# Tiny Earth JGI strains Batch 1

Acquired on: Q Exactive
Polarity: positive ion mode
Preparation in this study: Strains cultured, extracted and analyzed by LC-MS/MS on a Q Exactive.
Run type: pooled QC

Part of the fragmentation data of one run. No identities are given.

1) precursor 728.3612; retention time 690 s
70.0669, 9999 / 71.0702, 440 / 72.0825, 2313
84.0463, 475 / 86.0983, 2361 / 120.0829, 729
136.0779, 430 / 155.0839, 432 / 183.1521, 604
229.1581, 410 / 230.1170, 822 / 245.1169, 1138

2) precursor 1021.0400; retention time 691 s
72.0826, 3418 / 84.0463, 2678 / 86.0983, 6850
120.0830, 6000 / 126.0572, 2817 / 155.0840, 2788
183.1523, 4582 / 217.1370, 4106 / 226.1222, 4060
227.1063, 2863 / 229.1583, 3440 / 230.1171, 3264
245.1171, 9999 / 245.1322, 3593 / 337.2285, 2827
360.1972, 2700 / 583.3326, 2771 / 594.3334, 2986

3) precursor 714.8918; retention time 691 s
70.0669, 9999 / 71.0702, 431 / 72.0825, 2438
84.0462, 491 / 86.0982, 2456 / 120.0828, 878
136.0778, 507 / 155.0838, 518 / 169.1361, 406
183.1520, 851 / 215.1422, 424 / 217.1368, 520
226.1219, 474 / 229.1580, 743 / 230.1168, 1322
244.1326, 401 / 245.1167, 2027 / 360.1965, 435

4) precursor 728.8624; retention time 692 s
70.0669, 9999 / 71.0702, 437 / 72.0825, 2445
84.0462, 489 / 86.0983, 2364 / 120.0828, 808
136.0778, 469 / 155.0839, 471 / 183.1521, 689
217.1368, 420 / 229.1581, 532 / 230.1169, 1114
245.1167, 1525

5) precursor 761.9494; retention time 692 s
70.0669, 9999 / 71.0703, 447 / 72.0825, 2240
84.0463, 525 / 86.0983, 2336 / 120.0829, 814
136.0779, 448 / 155.0840, 505 / 183.1522, 738
217.1370, 438 / 226.1222, 456 / 229.1582, 525
230.1171, 1022 / 245.1169, 1620

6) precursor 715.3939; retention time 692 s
70.0669, 9999 / 71.0702, 439 / 72.0825, 2285
84.0463, 519 / 86.0983, 2386 / 101.0729, 402
120.0829, 853 / 136.0779, 484 / 155.0839, 423
183.1521, 653 / 217.1369, 440 / 226.1220, 417
229.1581, 640 / 230.1170, 1007 / 245.1170, 1891

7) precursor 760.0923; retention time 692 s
70.0669, 9999 / 71.0702, 428 / 72.0825, 2088
84.0462, 533 / 86.0983, 2331 / 120.0828, 893
136.0778, 488 / 155.0839, 517 / 169.1362, 439
183.1521, 801 / 217.1369, 503 / 226.1220, 523
229.1581, 608 / 230.1169, 1094 / 245.1167, 1926

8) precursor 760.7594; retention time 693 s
70.0669, 9999 / 71.0703, 428 / 72.0826, 1860
84.0463, 568 / 86.0983, 2219 / 101.0730, 410
120.0830, 846 / 136.0779, 414 / 183.1522, 595
217.1370, 407 / 226.1221, 472 / 229.1583, 519
230.1171, 720 / 245.1171, 1776

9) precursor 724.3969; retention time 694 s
70.0669, 9999 / 71.0702, 424 / 72.0825, 2005
84.0462, 557 / 86.0983, 2282 / 101.0729, 453
120.0829, 934 / 136.0779, 455 / 155.0839, 405
169.1362, 441 / 183.1521, 652 / 215.1423, 418
217.1369, 459 / 226.1220, 482 / 229.1581, 649
230.1169, 820 / 245.1170, 2137 / 344.1863, 411

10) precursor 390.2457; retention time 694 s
70.0670, 8817 / 72.0826, 3557 / 86.0984, 3259
116.0728, 1487 / 120.0830, 1030 / 136.0780, 674
183.1523, 597 / 200.1427, 915 / 215.1426, 1940
227.1064, 749 / 229.1584, 3493 / 230.1173, 2925
244.1331, 1516 / 245.1171, 9999 / 246.1207, 1063
344.1868, 2088 / 360.1973, 1440 / 383.2347, 818

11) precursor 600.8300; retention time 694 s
70.0669, 9999 / 72.0825, 2408 / 84.0463, 507
86.0983, 2739 / 101.0729, 498 / 116.0727, 501
120.0829, 961 / 136.0779, 546 / 183.1522, 650
215.1424, 602 / 226.1221, 515 / 227.1062, 516
229.1582, 1196 / 230.1171, 989 / 244.1329, 555
245.1170, 3647 / 344.1865, 718 / 360.1969, 504

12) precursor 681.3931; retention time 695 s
70.0670, 9999 / 71.0703, 431 / 72.0826, 2064
84.0463, 562 / 86.0984, 2361 / 101.0730, 472
120.0830, 884 / 183.1523, 425 / 229.1583, 509
245.1171, 1804

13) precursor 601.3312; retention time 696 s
70.0669, 9999 / 72.0825, 2416 / 84.0462, 544
86.0983, 2741 / 101.0729, 498 / 120.0829, 1025
136.0779, 542 / 183.1521, 659 / 215.1423, 596
217.1369, 498 / 226.1220, 573 / 227.1061, 599
229.1581, 1261 / 230.1169, 835 / 244.1328, 631
245.1169, 4025 / 344.1863, 894 / 360.1967, 610

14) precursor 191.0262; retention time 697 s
70.0670, 2893 / 72.0827, 1587 / 86.0984, 1409
98.9775, 9999 / 116.0729, 1694 / 116.9882, 5385
118.0886, 409 / 119.0213, 428 / 120.0831, 760
133.0370, 439 / 134.9989, 1437 / 149.0260, 525
166.0892, 406 / 181.1003, 434

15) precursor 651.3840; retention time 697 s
70.0669, 9999 / 72.0825, 2202 / 84.0462, 583
86.0983, 2488 / 101.0729, 499 / 120.0829, 969
136.0779, 454 / 169.1362, 444 / 183.1521, 601
217.1369, 479 / 226.1220, 572 / 227.1061, 547
229.1581, 916 / 230.1169, 568 / 244.1327, 515
245.1169, 3098 / 344.1863, 759 / 360.1967, 602

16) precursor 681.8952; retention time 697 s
70.0668, 9999 / 71.0702, 441 / 72.0824, 2032
84.0462, 595 / 86.0982, 2391 / 101.0728, 486
120.0828, 948 / 169.1361, 444 / 183.1520, 530
217.1367, 444 / 226.1219, 532 / 227.1060, 500
229.1579, 687 / 230.1168, 487 / 244.1325, 403
245.1168, 2820 / 344.1860, 615 / 360.1965, 507

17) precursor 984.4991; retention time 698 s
70.0669, 9999 / 72.0825, 860 / 84.0462, 685
86.0983, 1700 / 120.0829, 1402 / 126.0571, 726
183.1521, 919 / 199.1108, 763 / 217.1369, 915
226.1221, 1135 / 227.1061, 997 / 229.1581, 679
245.1169, 1875 / 245.1319, 820 / 263.1429, 884
340.1665, 703 / 344.1865, 995 / 360.1969, 1145

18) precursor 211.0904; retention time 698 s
70.0670, 9999 / 72.0827, 5610 / 86.0985, 4841
98.9776, 6591 / 116.0730, 4658 / 116.9883, 3610
118.0886, 1180 / 119.0213, 1009 / 120.0832, 1966
133.0370, 793 / 134.9990, 939 / 149.0261, 1178
166.0893, 975 / 173.1316, 829 / 181.1005, 984
200.1430, 1571 / 201.1270, 947 / 211.0904, 4943

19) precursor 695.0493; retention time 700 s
70.0668, 9999 / 71.0702, 440 / 72.0825, 1953
84.0462, 624 / 86.0982, 2286 / 101.0728, 487
120.0828, 969 / 169.1361, 451 / 183.1520, 497
217.1368, 413 / 226.1219, 558 / 227.1060, 526
229.1580, 490 / 230.1168, 413 / 244.1326, 424
245.1168, 2435 / 344.1861, 646 / 360.1964, 632

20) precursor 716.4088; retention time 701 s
70.0669, 9999 / 71.0702, 453 / 72.0825, 1992
84.0463, 625 / 86.0983, 2141 / 98.0620, 405
101.0729, 463 / 120.0829, 895 / 226.1221, 409
245.1170, 1756 / 344.1861, 461 / 360.1964, 408

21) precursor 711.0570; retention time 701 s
70.0668, 9999 / 71.0702, 438 / 72.0824, 2136
84.0462, 643 / 86.0982, 2162 / 101.0728, 448
120.0828, 908 / 200.1423, 461 / 226.1218, 432
227.1059, 485 / 245.1168, 2008 / 344.1860, 611
360.1964, 505

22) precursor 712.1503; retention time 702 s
70.0669, 9999 / 71.0702, 443 / 72.0825, 2212
84.0462, 669 / 86.0982, 2286 / 98.0619, 428
101.0728, 501 / 120.0828, 986 / 183.1520, 493
200.1423, 646 / 217.1367, 446 / 226.1219, 517
227.1059, 612 / 229.1580, 428 / 230.1167, 438
245.1168, 2558 / 344.1861, 721 / 360.1963, 513

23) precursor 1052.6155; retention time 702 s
84.0462, 2573 / 86.0983, 6865 / 98.0620, 2898
120.0829, 6625 / 126.0571, 3679 / 183.1522, 3786
195.1160, 2737 / 197.1316, 2676 / 199.1109, 3095
217.1369, 3989 / 226.1221, 4140 / 227.1062, 3896
245.1170, 9999 / 245.1319, 3584 / 263.1430, 3767
344.1866, 3820 / 360.1970, 4333 / 583.3320, 2890

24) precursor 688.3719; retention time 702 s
70.0669, 9999 / 71.0702, 448 / 72.0825, 2331
84.0462, 649 / 86.0982, 2514 / 101.0729, 490
120.0828, 944 / 183.1521, 443 / 200.1424, 645
226.1219, 414 / 227.1060, 553 / 229.1580, 482
230.1168, 406 / 245.1168, 2661 / 344.1861, 720
360.1964, 430

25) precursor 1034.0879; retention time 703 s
72.0825, 2330 / 86.0982, 5283 / 98.0619, 2236
120.0828, 5214 / 126.0570, 2529 / 183.1521, 2663
195.1159, 2042 / 199.1108, 2185 / 217.1368, 3171
226.1220, 2727 / 227.1060, 3073 / 245.1168, 9999
245.1315, 2986 / 263.1428, 2420 / 342.1861, 2193
344.1864, 3413 / 360.1968, 2956 / 583.3319, 2763

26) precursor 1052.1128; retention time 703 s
86.0982, 5649 / 98.0620, 2356 / 120.0829, 5590
126.0571, 2844 / 183.1521, 3017 / 195.1159, 2325
197.1315, 2092 / 199.1108, 2429 / 217.1368, 3427
226.1220, 3159 / 227.1061, 3374 / 245.1168, 9999
245.1317, 3257 / 263.1429, 2639 / 342.1862, 2269
344.1865, 3742 / 360.1968, 3056 / 583.3321, 2890

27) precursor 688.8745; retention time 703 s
70.0668, 9999 / 71.0701, 446 / 72.0824, 2416
84.0461, 660 / 86.0982, 2519 / 101.0727, 530
120.0827, 1046 / 169.1360, 460 / 183.1519, 489
200.1422, 931 / 217.1366, 482 / 226.1217, 492
227.1058, 680 / 229.1578, 527 / 230.1166, 480
245.1166, 3254 / 344.1859, 904 / 360.1962, 439

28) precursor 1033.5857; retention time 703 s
72.0825, 2171 / 86.0982, 5000 / 98.0619, 2071
120.0828, 5019 / 126.0571, 2413 / 183.1521, 2469
195.1159, 1986 / 199.1108, 2181 / 217.1368, 3134
226.1220, 2556 / 227.1060, 2903 / 245.1169, 9999
245.1315, 2558 / 263.1429, 2157 / 342.1862, 2086
344.1864, 3283 / 360.1968, 2524 / 583.3320, 2605

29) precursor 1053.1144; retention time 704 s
84.0462, 2119 / 86.0983, 5537 / 98.0620, 2241
120.0829, 5331 / 126.0571, 2673 / 183.1521, 2668
195.1159, 2337 / 197.1316, 2076 / 199.1108, 2517
217.1369, 3466 / 226.1221, 2885 / 227.1061, 3515
245.1169, 9999 / 245.1317, 3210 / 342.1862, 2218
344.1865, 3867 / 360.1969, 2507 / 583.3322, 2888

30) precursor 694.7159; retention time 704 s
70.0668, 9999 / 71.0702, 443 / 72.0824, 2510
84.0462, 672 / 86.0982, 2544 / 101.0728, 506
120.0828, 991 / 169.1361, 419 / 183.1520, 469
199.1107, 410 / 200.1424, 926 / 217.1367, 488
226.1219, 471 / 227.1059, 710 / 229.1579, 457
230.1167, 451 / 245.1168, 3015 / 344.1860, 944
